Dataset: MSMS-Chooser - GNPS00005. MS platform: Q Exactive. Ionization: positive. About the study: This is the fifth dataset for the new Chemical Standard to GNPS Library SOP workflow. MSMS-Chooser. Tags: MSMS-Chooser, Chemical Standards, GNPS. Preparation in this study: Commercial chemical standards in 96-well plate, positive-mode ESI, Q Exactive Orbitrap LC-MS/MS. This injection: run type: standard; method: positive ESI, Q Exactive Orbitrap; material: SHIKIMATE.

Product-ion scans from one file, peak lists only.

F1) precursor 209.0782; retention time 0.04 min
209.0787 , 100; 151.0752 , 6; 57.0707 , 5
193.1227 , 4; 149.0599 , 4; 153.0910 , 4
163.1119 , 3; 191.0682 , 3; 153.8810 , 2
99.9018 , 2; 84.9602 , 2; 112.8885 , 2
163.0729 , 2; 113.1266 , 2; 87.8865 , 2
96.0398 , 2; 84.0813 , 2; 65.0281 , 2
55.0527 , 2; 85.0703 , 2

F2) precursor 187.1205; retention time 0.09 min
175.0015 , 100; 187.1206 , 58; 84.9604 , 48
176.9808 , 24; 160.9862 , 14; 70.0659 , 13
102.9708 , 9; 56.9656 , 9; 95.0649 , 6
54.9125 , 5

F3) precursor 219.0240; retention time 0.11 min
205.0123 , 100; 219.0244 , 78; 84.9605 , 24
175.0018 , 20; 190.9966 , 19; 191.0594 , 19
177.0912 , 15; 141.0007 , 15; 95.0499 , 13
209.0698 , 11; 206.9804 , 8; 162.9211 , 8
175.1485 , 7; 82.9455 , 7; 200.9263 , 6
179.0295 , 6; 191.0055 , 6; 95.8844 , 6
159.1580 , 6; 90.8899 , 5; 54.0639 , 5

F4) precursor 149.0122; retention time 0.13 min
84.9604 , 100; 102.9708 , 18; 121.0289 , 16
120.9812 , 6; 65.0394 , 4; 93.0705 , 3
105.9633 , 3; 107.0861 , 3; 93.0341 , 3

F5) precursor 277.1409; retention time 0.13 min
277.1413 , 100; 262.9290 , 12; 84.9604 , 9
213.0079 , 6; 235.1697 , 5; 231.0175 , 5
249.0284 , 5; 259.0127 , 4; 203.1249 , 4
267.0393 , 4; 248.9397 , 4; 172.9196 , 4
247.0044 , 4; 137.9707 , 3

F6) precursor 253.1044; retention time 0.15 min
253.1048 , 100; 123.0422 , 27; 195.1001 , 14
160.9240 , 11; 134.9968 , 10; 206.9294 , 10
102.1260 , 9; 70.0659 , 9; 69.9905 , 8
71.9252 , 7

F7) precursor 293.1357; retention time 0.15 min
293.1362 , 100; 235.0943 , 13; 239.0416 , 6
116.0267 , 6; 80.0103 , 6; 196.9578 , 5
120.1621 , 5

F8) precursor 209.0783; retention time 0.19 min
209.0788 , 100; 193.1225 , 5; 149.0595 , 4
121.1015 , 3; 57.0708 , 3; 82.0913 , 3
196.0354 , 3; 153.0546 , 3; 68.9425 , 2
57.9053 , 2; 86.0555 , 2

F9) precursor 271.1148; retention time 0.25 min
271.1159 , 100; 197.0784 , 56; 123.0421 , 32
186.2217 , 22; 84.9604 , 22; 260.9332 , 18
157.0597 , 14; 226.8518 , 11; 137.0578 , 11
194.7689 , 11

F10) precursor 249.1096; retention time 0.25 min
249.1100 , 100; 203.1045 , 16; 191.0682 , 9
216.2404 , 5; 162.8246 , 5; 201.7891 , 5
145.9542 , 5; 91.1197 , 5; 144.9050 , 5
155.1510 , 4; 67.0255 , 4

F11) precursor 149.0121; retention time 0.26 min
84.9604 , 100; 102.9708 , 19; 121.0287 , 13
120.9812 , 4; 105.9636 , 4; 65.0394 , 3
111.0446 , 2

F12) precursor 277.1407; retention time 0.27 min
277.1412 , 100; 262.9289 , 12; 123.0421 , 5
221.1175 , 4; 260.7615 , 4; 262.8967 , 4
127.0471 , 3; 144.1062 , 3; 84.9602 , 3
177.1708 , 3; 130.9858 , 3; 65.9558 , 3
57.9541 , 3; 85.8987 , 3; 50.9409 , 3

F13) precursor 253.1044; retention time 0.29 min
253.1051 , 100; 195.0998 , 17; 84.9604 , 17
123.0418 , 15; 179.0679 , 14; 123.0810 , 12
181.0836 , 11; 225.0441 , 11; 165.0887 , 9
215.0959 , 9; 169.0882 , 9; 115.9464 , 9
86.0971 , 8; 95.0864 , 8; 200.9612 , 8
91.1065 , 7; 89.9217 , 7

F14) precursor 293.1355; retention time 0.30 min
293.1361 , 100; 235.0944 , 10; 193.9949 , 5
278.2779 , 5; 269.7712 , 4; 66.0815 , 4
66.0487 , 4; 50.0219 , 3
